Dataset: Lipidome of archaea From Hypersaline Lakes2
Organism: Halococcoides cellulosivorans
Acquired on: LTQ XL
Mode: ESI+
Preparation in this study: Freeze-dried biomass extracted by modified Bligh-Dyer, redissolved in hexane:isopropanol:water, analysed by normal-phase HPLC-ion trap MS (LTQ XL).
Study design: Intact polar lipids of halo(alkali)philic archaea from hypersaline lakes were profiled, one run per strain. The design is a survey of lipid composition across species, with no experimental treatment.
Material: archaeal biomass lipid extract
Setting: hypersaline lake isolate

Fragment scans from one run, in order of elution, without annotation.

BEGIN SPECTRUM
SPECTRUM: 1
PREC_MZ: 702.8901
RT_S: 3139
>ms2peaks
177.1428:66
221.2608:103
265.2400:54
273.8348:77
309.2806:71
317.8404:44
355.0057:77
376.8195:71
383.2379:44
384.0247:60
398.7679:77
421.0114:68
493.6940:48
508.6619:41
569.1580:478
570.1136:76
650.3143:110
651.2845:45
672.2858:129
684.5502:45
685.5897:91
693.1947:112
694.1962:999
695.2116:87
END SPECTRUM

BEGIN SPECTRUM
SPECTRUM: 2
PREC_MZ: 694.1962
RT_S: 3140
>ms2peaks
221.2578:146
228.8235:102
229.7569:119
273.9148:91
282.3293:146
309.2747:68
353.2672:81
354.8071:337
375.8265:72
376.7093:102
383.3593:148
386.9064:96
388.4513:88
398.7982:140
406.0092:81
415.7630:68
448.8153:64
463.4093:65
471.0409:144
486.5417:73
504.8504:66
506.4500:95
507.2429:85
538.7854:76
541.7748:65
560.7332:105
569.0742:999
570.1144:182
570.9427:129
597.0184:113
608.5499:90
615.6483:65
628.2986:107
650.0647:272
672.2502:155
679.5744:117
END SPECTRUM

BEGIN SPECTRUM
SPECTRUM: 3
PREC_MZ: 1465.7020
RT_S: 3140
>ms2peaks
379.3679:53
666.5089:55
818.6566:49
1277.5801:69
1296.9513:48
1315.4948:86
1326.0590:86
1347.4504:98
1348.1215:137
1352.4425:53
1370.4412:63
1371.5897:264
1373.7896:155
1401.3768:82
1405.3632:134
1406.1266:339
1407.2870:64
1408.8937:321
1410.0181:60
1410.7749:95
1423.2903:42
1425.1293:52
1425.9939:51
1426.9752:49
1441.8984:999
1442.5853:642
1443.3158:236
1444.0952:134
1447.5387:47
1451.4515:117
1452.2432:58
1454.7491:41
1464.0260:63
END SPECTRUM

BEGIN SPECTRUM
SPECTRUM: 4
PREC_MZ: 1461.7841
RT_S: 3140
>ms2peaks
667.2111:119
669.9892:206
818.8495:179
1169.7394:237
1248.8079:243
1289.3284:134
1295.9554:164
1296.6990:175
1298.8890:287
1307.4834:118
1315.4667:190
1326.9386:245
1335.1959:213
1347.8778:248
1360.0651:231
1371.1940:138
1377.9042:230
1400.5881:274
1401.8458:278
1402.5643:134
1404.6344:262
1406.1461:597
1410.0940:380
1413.0760:226
1416.4620:134
1424.8572:422
1425.8353:322
1426.7615:125
1434.7272:727
1435.5570:185
1436.3942:999
1440.8237:235
1441.7882:426
1442.9435:112
1443.8888:219
1461.7887:158
END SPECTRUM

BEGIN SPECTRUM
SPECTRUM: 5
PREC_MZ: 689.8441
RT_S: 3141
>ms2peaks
177.2127:85
221.1937:99
251.8022:114
265.2273:68
282.2711:42
309.2777:52
313.3016:68
317.7895:57
319.9246:54
341.7915:74
357.2241:68
363.9730:147
385.7268:82
386.4509:54
407.9861:50
429.9165:55
560.3032:45
568.9077:223
569.6121:189
606.3542:41
627.8759:44
637.1933:156
659.0078:75
659.7491:87
673.1649:47
681.1973:999
682.2711:112
END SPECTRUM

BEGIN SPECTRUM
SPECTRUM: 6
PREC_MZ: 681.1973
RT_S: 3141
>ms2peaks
155.1362:138
177.1357:107
199.1987:53
221.1516:289
229.9099:355
243.1743:212
265.2397:167
273.8491:172
282.3493:173
295.7771:166
309.3703:144
313.2655:71
316.8774:79
317.9843:55
319.8594:280
341.8129:386
357.2615:192
363.7073:263
385.9002:113
407.7208:63
441.3537:72
449.0637:98
450.0139:56
452.0281:112
471.8536:70
524.5355:82
525.7614:62
561.1849:75
569.0768:999
573.7053:50
593.2057:80
615.0502:152
631.0850:65
635.5217:51
637.0651:348
658.9446:85
END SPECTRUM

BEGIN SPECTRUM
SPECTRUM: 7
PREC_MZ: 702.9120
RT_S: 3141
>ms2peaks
177.1452:93
207.8894:48
221.1289:115
251.8692:109
265.1564:79
295.8506:87
309.2058:61
326.1922:43
353.2496:52
354.7485:79
376.7881:58
398.8959:123
420.9890:68
427.9207:46
559.5540:47
560.7331:53
569.1561:579
570.0108:79
640.9160:44
650.2816:143
671.9885:71
672.8145:60
683.5089:42
685.7781:115
693.1569:139
694.2170:999
695.0637:93
END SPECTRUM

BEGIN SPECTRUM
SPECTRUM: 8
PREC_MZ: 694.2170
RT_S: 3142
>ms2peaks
161.1269:49
199.1564:96
207.9205:88
221.1725:207
229.7846:154
238.2224:58
317.7750:132
339.3205:120
354.8635:88
376.0846:51
376.8108:97
397.7799:48
398.8744:44
420.7470:50
449.8039:90
470.9697:50
485.6756:42
506.3480:92
507.9322:67
515.4127:48
516.5418:41
525.2836:58
558.9357:49
569.0789:999
628.2003:103
647.3756:49
649.9463:142
652.6453:53
672.1135:102
679.3207:50
END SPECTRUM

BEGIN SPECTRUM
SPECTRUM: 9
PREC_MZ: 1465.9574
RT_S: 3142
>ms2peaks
1277.1771:56
1296.9801:79
1348.0540:64
1372.2205:59
1405.4095:53
1406.1356:87
1407.2606:69
1409.5385:256
1410.4036:64
1423.1564:75
1426.2054:48
1435.5966:83
1442.2383:999
1443.1547:321
1444.0812:68
1463.3539:48
END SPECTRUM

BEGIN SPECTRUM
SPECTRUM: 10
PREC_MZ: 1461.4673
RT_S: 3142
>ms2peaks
573.4700:47
605.6453:51
758.7159:111
818.6328:68
1161.2880:75
1170.8186:80
1227.4628:61
1298.1354:61
1327.1251:103
1340.2590:135
1347.7452:62
1362.3041:57
1364.7606:310
1365.9846:159
1368.3735:111
1370.9225:73
1372.8413:60
1374.0177:47
1379.8347:69
1389.9762:287
1400.9230:90
1401.9078:195
1402.8314:151
1410.8676:195
1420.9030:160
1425.7389:716
1426.5864:97
1427.9059:80
1429.2092:78
1435.1949:289
1436.4261:999
1437.2191:71
1442.4086:109
1444.0475:50
1456.3944:61
1459.0355:96
END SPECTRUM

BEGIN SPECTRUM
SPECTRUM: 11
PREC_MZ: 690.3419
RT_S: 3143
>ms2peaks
177.1477:56
221.2516:65
229.7421:46
265.2398:50
273.8037:48
313.3421:44
341.9486:107
357.2452:49
363.8448:47
385.7757:48
407.9940:53
569.0951:259
570.1385:71
637.1315:51
659.1940:91
681.2078:999
682.2474:94
END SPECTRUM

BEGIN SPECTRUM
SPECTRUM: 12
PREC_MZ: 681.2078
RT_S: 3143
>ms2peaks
199.1092:68
207.8106:82
221.2153:360
222.0917:93
251.7643:248
265.1112:185
273.7564:204
282.2397:74
283.3018:89
295.6992:94
313.3467:222
317.9318:105
319.8747:159
339.6968:86
341.8657:419
353.1515:124
357.1181:166
358.2368:66
363.8852:316
385.6600:196
407.8551:114
429.8375:78
449.9505:85
451.8911:117
471.8712:140
476.3416:68
524.6304:111
525.7023:73
569.1868:999
615.1430:76
615.7644:189
621.3311:64
637.0315:328
637.7381:79
659.2219:350
660.1328:72
END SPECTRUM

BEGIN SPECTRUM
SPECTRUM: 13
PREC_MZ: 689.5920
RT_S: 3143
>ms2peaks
177.1595:148
199.1978:65
207.7892:100
221.2009:193
265.2157:136
273.8212:188
295.6825:103
309.2987:111
313.2710:133
317.7475:114
319.9520:134
341.7372:179
353.3277:104
357.2046:165
364.0173:243
385.9396:231
407.7824:126
427.9119:99
429.7574:58
471.9790:105
480.4593:58
524.6590:118
560.3286:111
568.8939:504
569.5829:505
584.0486:75
615.1475:126
628.0947:69
637.2597:263
659.2689:193
660.1666:59
671.3880:75
672.2865:130
673.0862:87
680.9981:999
681.7294:510
END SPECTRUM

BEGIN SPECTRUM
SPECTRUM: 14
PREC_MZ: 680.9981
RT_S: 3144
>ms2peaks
177.2173:77
221.1826:145
229.8075:167
265.2787:71
273.8188:188
282.1868:48
295.8466:129
309.2302:90
313.2722:74
317.8708:41
319.8900:52
341.6707:77
344.3599:50
357.3350:107
363.9741:115
385.7868:131
386.3982:69
388.4075:56
407.8535:79
471.9423:85
489.2379:47
516.2770:49
540.1356:44
560.6191:60
561.5084:47
569.0964:999
584.0324:60
621.3803:88
636.9293:86
659.2875:260
END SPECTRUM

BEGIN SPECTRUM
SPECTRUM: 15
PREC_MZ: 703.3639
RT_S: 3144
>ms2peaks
177.1404:57
221.1731:82
229.8381:68
265.2528:63
282.3477:41
309.2430:42
339.3915:66
353.2678:44
354.7306:46
377.0905:83
383.4139:57
560.2148:53
568.9478:262
569.7559:163
649.9620:52
650.7806:64
672.1154:105
685.0613:93
686.2105:43
693.8399:999
694.7195:444
695.8038:53
END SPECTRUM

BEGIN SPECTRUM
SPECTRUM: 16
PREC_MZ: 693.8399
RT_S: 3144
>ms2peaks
177.1738:144
221.2088:335
229.9391:110
238.9006:63
251.7443:116
265.2237:119
282.1703:100
295.6775:89
309.2666:116
337.3844:49
353.2459:92
354.8465:218
361.2607:100
376.8699:200
383.4143:136
398.9479:84
405.7935:87
421.4745:61
441.3614:48
494.4992:41
508.8823:67
515.7328:109
550.3199:53
560.4177:74
561.1920:40
569.0577:999
583.8640:72
592.8090:42
594.7108:66
603.0787:78
650.2767:149
671.9625:253
672.6163:52
679.4738:58
END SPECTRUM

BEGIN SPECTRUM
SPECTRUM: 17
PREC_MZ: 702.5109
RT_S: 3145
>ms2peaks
177.0923:169
207.7895:114
221.1468:167
243.1922:64
251.8560:215
265.1674:107
273.7889:158
282.3275:77
309.2725:105
317.9469:80
340.2658:62
353.2674:64
354.6763:105
376.8735:146
382.8406:56
397.3313:69
398.9980:159
420.6701:67
427.9975:59
449.9322:54
493.7542:67
506.4729:60
560.5745:105
568.9707:553
569.5785:396
650.2790:163
651.1495:55
672.3225:152
673.0792:54
683.5195:93
684.6194:102
685.6700:126
691.7800:93
693.2210:134
694.2193:999
695.0635:65
END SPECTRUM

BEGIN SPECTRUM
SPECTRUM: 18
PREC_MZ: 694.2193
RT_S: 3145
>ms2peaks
177.1041:113
218.0159:78
229.7622:238
251.7343:250
273.8668:132
282.3526:148
295.8745:148
309.1348:118
317.8784:163
326.3652:137
330.8798:121
339.3523:131
353.3074:113
355.2004:90
397.3213:75
421.1440:167
449.7280:74
474.3628:97
520.2521:116
547.0912:121
548.3592:78
550.4041:127
551.3447:101
560.2896:239
560.9075:83
568.8825:999
569.5446:346
573.1008:74
580.2515:160
603.4484:124
628.5673:132
635.4311:75
650.6216:250
652.6368:171
671.8829:84
679.4218:93
END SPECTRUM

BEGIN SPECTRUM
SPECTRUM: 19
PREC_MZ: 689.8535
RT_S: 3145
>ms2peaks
177.1520:83
221.1137:101
229.7562:89
251.8350:99
265.2064:59
273.7020:85
295.8552:87
309.1324:46
319.7927:67
341.9913:120
353.2189:45
357.2977:97
363.7228:86
385.9901:107
408.0513:73
429.8407:42
569.1552:518
570.1380:76
637.2380:150
659.0127:82
659.6729:77
672.4621:75
681.2285:999
682.1548:88
END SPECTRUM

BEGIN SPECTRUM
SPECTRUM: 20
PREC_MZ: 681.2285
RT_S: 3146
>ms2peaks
177.1656:270
207.8415:151
219.1896:71
221.1634:376
243.1384:129
251.7798:523
265.1938:97
273.7288:283
295.8696:220
309.2757:148
313.3123:277
319.8702:282
341.9178:388
357.3209:237
363.9346:500
364.8642:78
385.7570:174
407.8877:192
427.8183:100
449.8857:87
463.5606:91
474.4881:94
524.6087:83
525.6076:95
546.8673:71
560.4371:309
568.8491:999
569.6534:336
577.3332:105
612.4688:110
615.2007:170
637.0510:280
637.7214:116
638.6116:106
658.8795:239
659.4800:124
END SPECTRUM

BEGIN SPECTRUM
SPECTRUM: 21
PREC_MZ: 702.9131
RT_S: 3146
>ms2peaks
177.1819:83
221.2394:141
229.7686:73
251.7537:98
265.2896:66
273.8345:116
309.2568:56
317.6937:45
353.3078:54
355.0056:75
376.9660:81
398.8958:86
442.7076:47
471.8099:71
515.5314:43
560.6900:69
569.1551:565
570.1143:119
649.9227:80
650.8149:97
672.3363:115
683.4280:49
684.9483:96
685.8120:91
686.6950:41
691.8660:57
693.2101:207
694.1930:999
695.2083:106
END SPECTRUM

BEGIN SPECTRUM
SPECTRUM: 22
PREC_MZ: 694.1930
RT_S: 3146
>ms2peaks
177.1803:125
221.1777:174
229.8040:116
243.1868:69
273.8999:131
282.3305:40
317.7133:114
339.1810:118
354.9947:73
375.7751:41
376.8151:79
397.2633:50
442.6712:51
504.9855:47
530.4876:41
553.3319:41
559.7444:67
560.4763:67
569.0475:999
649.9633:124
650.8882:80
652.3881:68
653.6821:51
672.2471:98
END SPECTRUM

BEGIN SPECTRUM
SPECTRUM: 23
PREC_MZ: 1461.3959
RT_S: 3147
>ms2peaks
566.5709:92
575.2045:103
795.5398:131
836.4269:205
837.6660:190
959.5918:97
1171.1951:427
1247.7748:89
1267.8502:111
1295.8785:100
1296.9609:217
1326.2332:297
1327.7662:154
1328.5375:111
1359.7091:99
1360.7534:384
1364.7660:344
1371.2186:671
1372.0089:460
1377.4084:130
1381.5990:202
1401.9877:272
1412.7357:117
1422.6661:274
1425.0330:191
1428.7040:200
1429.3605:734
1434.8240:333
1436.2635:999
1439.5194:303
1440.4606:176
1442.2040:606
1443.2207:466
1446.0267:137
1447.6750:315
1459.2906:603
END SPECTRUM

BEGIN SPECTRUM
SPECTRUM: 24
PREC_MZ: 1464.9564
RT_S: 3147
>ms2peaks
1276.4727:43
1325.7699:75
1348.0778:138
1371.1160:80
1371.8094:53
1405.2148:84
1406.0619:66
1408.8195:78
1409.5250:44
1423.2765:101
1435.5608:49
1442.0753:999
1443.0543:221
END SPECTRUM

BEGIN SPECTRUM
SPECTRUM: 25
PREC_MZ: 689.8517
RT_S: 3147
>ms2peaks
177.0989:65
221.1083:81
251.8328:90
265.1969:56
295.9154:75
309.2360:47
313.2993:51
319.8670:50
342.0290:125
357.2805:83
363.8038:83
386.1625:75
407.8803:67
430.0313:45
561.2083:47
569.1506:445
570.1268:53
627.9651:50
637.3511:124
658.9554:90
659.6294:76
672.9914:62
681.2247:999
682.2320:85
END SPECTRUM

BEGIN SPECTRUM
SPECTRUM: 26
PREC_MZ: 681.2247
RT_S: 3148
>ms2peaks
177.1589:430
205.1818:86
207.8543:111
221.2419:226
243.0883:100
251.9317:464
265.2169:242
273.7129:270
295.8616:333
297.9794:83
309.3395:114
319.8501:444
327.1959:118
341.8809:377
357.1982:164
358.3532:103
361.9470:78
363.9529:227
370.3457:121
386.2991:253
397.3064:125
472.1435:82
480.4135:148
524.4587:137
563.1359:124
568.8611:999
569.6336:245
571.2392:80
606.7010:92
608.6375:76
615.2201:130
618.4070:97
627.8759:91
637.0541:218
652.4611:155
659.0462:598
END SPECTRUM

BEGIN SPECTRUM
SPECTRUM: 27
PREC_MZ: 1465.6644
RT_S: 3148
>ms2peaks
379.4427:87
666.3692:56
1118.1650:40
1170.8008:69
1172.5924:64
1217.0970:48
1295.6339:86
1297.6852:72
1321.3009:44
1325.8442:70
1347.8861:254
1348.5569:47
1371.3402:220
1372.1571:49
1373.5675:79
1381.3890:42
1390.3673:85
1398.0404:46
1400.9991:57
1402.3851:55
1403.3224:43
1405.7727:216
1406.7299:112
1409.0725:196
1409.8896:147
1426.1344:71
1441.8083:784
1442.5231:999
1443.3243:304
1444.4752:46
1446.9207:46
1451.3060:79
END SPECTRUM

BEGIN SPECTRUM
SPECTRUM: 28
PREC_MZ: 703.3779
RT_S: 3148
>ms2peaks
177.2175:100
229.7899:107
251.7406:89
265.1901:72
273.8907:78
309.3536:70
317.8570:57
353.3875:45
354.8750:72
377.1070:131
383.2235:77
398.7015:66
420.7439:46
471.9133:49
560.3984:54
569.1705:511
570.1197:105
649.8777:76
650.8868:78
652.3388:41
671.9787:108
672.9299:82
684.6183:47
685.4460:88
686.5413:42
693.2645:310
694.0646:999
694.7742:666
695.6555:61
END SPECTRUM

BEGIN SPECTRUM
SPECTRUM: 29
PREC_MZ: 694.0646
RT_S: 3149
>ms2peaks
229.8516:139
273.8006:55
282.3300:76
295.7218:79
309.2321:50
311.3152:41
318.1010:40
353.3874:120
354.8029:99
397.3600:89
398.2416:46
398.8567:74
506.4153:50
569.1232:999
570.0023:119
594.6123:53
641.0282:67
647.4172:68
649.9932:103
650.6663:108
671.8842:90
672.5997:67
678.3791:40
END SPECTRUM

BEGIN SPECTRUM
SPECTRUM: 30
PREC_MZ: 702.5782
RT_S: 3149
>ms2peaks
177.1315:174
199.1989:59
229.8057:142
265.2954:113
273.8717:218
309.3116:87
317.8171:69
339.3846:89
353.2743:102
354.9911:99
376.6714:108
383.3708:107
398.8590:181
420.3563:68
494.0084:55
506.5406:66
516.3361:69
537.9837:59
550.5933:56
559.5775:61
560.5884:85
569.1169:872
570.0940:161
650.3144:177
651.1480:55
652.5319:78
672.1357:201
672.9921:73
682.9507:75
683.6601:71
684.6587:82
685.5766:106
691.6663:161
693.1589:238
694.0632:999
694.7348:313
END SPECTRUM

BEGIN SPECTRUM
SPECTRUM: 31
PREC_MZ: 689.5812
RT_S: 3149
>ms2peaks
177.1928:90
221.1723:124
265.1026:91
273.7329:109
295.7646:75
309.2962:57
319.8903:73
342.0168:131
357.2385:95
363.7915:70
386.0294:124
429.8585:56
524.6732:45
560.4940:65
569.1197:532
570.1559:67
637.2108:139
659.1968:117
672.6771:86
681.1774:999
END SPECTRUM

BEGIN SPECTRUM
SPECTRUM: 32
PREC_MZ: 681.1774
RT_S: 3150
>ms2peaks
177.1682:195
221.1988:214
243.1702:69
251.7677:124
282.3148:109
295.8987:102
313.3016:91
319.7912:194
341.8562:327
353.2270:107
357.2714:131
361.7618:58
363.8251:191
397.2932:66
407.7977:176
408.4963:62
429.9063:70
463.9005:85
471.8780:71
480.5119:98
493.7376:60
507.5309:62
515.9847:59
524.7751:59
529.5404:69
568.9485:999
569.5817:105
605.9924:61
608.6343:55
615.1328:202
637.0526:267
637.7109:113
652.6175:82
659.1271:416
662.4019:87
670.8280:72
END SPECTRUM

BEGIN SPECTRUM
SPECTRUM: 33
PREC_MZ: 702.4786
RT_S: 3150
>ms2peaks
177.1329:122
207.8440:71
221.1693:193
229.8060:139
251.7996:155
265.2248:118
273.7686:189
295.7147:141
309.2569:113
317.7231:71
339.3262:124
353.2708:85
354.6865:62
355.3851:87
377.0390:154
383.1494:116
398.6578:97
420.6965:74
560.1860:91
561.1202:82
568.9594:515
569.6101:484
627.8224:56
649.9025:147
650.7198:78
671.9788:92
672.7580:94
682.7755:59
683.6167:146
684.8343:129
685.6777:97
686.5396:59
691.3946:66
692.1050:68
693.2134:213
694.3019:999
END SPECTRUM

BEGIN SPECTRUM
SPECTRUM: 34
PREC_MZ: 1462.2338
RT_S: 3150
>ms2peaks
551.4903:257
595.7251:171
719.6536:132
737.4043:113
818.8613:147
851.8334:152
886.8154:139
910.8442:114
941.6556:264
943.5477:117
1025.5259:133
1101.8011:317
1170.0461:108
1194.8899:205
1216.2467:734
1234.0410:598
1276.9768:428
1300.8755:108
1301.9668:121
1340.6627:426
1341.3141:398
1342.2452:370
1357.7120:270
1376.1017:144
1377.9381:183
1379.8417:129
1400.8521:161
1401.8296:392
1402.7916:357
1422.2050:182
1425.4977:106
1434.0657:449
1434.8611:398
1441.8361:999
1442.4414:198
1445.2543:121
END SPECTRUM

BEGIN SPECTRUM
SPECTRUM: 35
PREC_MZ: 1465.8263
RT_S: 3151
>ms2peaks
379.3958:75
587.5148:47
589.5399:44
593.3774:79
666.6335:48
818.3430:47
1281.4342:51
1314.6671:78
1325.6404:45
1328.0947:42
1371.7104:86
1385.9891:44
1405.6523:89
1406.8724:43
1407.7671:166
1408.8774:46
1434.7897:67
1442.4457:999
1443.3630:213
1445.6362:41
1451.3329:86
END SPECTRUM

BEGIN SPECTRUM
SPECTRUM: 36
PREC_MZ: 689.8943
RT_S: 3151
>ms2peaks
177.1300:87
221.2201:108
229.7948:120
265.2754:65
273.9743:107
282.3183:64
309.3002:66
313.3892:94
317.9143:52
319.8481:56
339.6921:42
341.9323:127
353.3304:59
357.3030:121
364.0173:120
385.9395:119
407.9808:76
429.9463:65
494.0296:41
524.7108:41
560.6054:46
569.0839:659
570.1514:72
615.1421:51
628.2372:68
637.0237:62
637.6686:122
659.2802:138
672.3203:67
673.0698:50
681.0706:999
681.7335:423
END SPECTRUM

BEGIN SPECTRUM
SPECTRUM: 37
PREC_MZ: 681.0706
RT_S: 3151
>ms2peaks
177.1084:109
221.2285:208
243.2367:45
250.8666:50
251.7969:195
265.3344:173
269.1865:74
273.8615:43
313.2729:120
317.8106:69
319.9922:178
341.8306:447
357.2123:282
361.7847:52
363.9947:271
385.8102:166
407.7561:89
450.1410:61
471.9470:67
480.8437:67
517.8475:42
524.7479:64
546.7676:77
560.6931:96
569.0961:999
569.9996:118
571.0060:49
612.9472:56
627.8335:43
637.2786:95
637.9691:65
649.9297:125
652.4404:115
656.6199:71
659.1179:469
660.7479:44
END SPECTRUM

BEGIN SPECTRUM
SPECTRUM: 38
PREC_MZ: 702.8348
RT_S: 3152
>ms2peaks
177.1935:122
221.0673:122
251.8178:127
265.1401:113
273.8466:124
282.3056:69
296.2146:49
309.1404:58
317.9393:70
353.1261:63
354.6979:92
376.1575:69
376.8338:82
398.9908:106
420.9619:79
442.7253:58
449.9231:48
471.6707:55
560.1866:109
569.1566:797
569.9326:92
596.9767:59
641.1722:55
647.4613:56
650.2137:176
651.1528:57
671.9429:92
672.5970:89
673.3709:61
683.5925:149
684.7000:99
685.8398:130
692.1030:75
693.5486:472
694.2761:999
695.1636:138
END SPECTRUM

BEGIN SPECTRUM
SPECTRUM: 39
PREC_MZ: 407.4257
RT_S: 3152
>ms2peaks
360.3827:999
361.3988:259
END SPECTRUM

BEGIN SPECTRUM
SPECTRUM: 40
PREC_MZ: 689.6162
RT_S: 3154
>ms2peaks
177.1786:93
221.2307:127
229.8625:102
265.1791:91
282.2104:50
309.2551:80
313.3240:104
317.7307:64
341.9501:155
353.2340:42
357.2049:116
363.7563:97
364.4102:70
385.9473:141
407.9296:85
429.8472:77
471.8858:42
493.9549:44
569.1552:615
570.1047:49
577.3528:42
615.2930:52
628.0865:70
637.2437:163
638.2531:43
652.5785:48
659.2559:154
672.3282:96
673.1347:53
681.2101:999
682.2138:89
END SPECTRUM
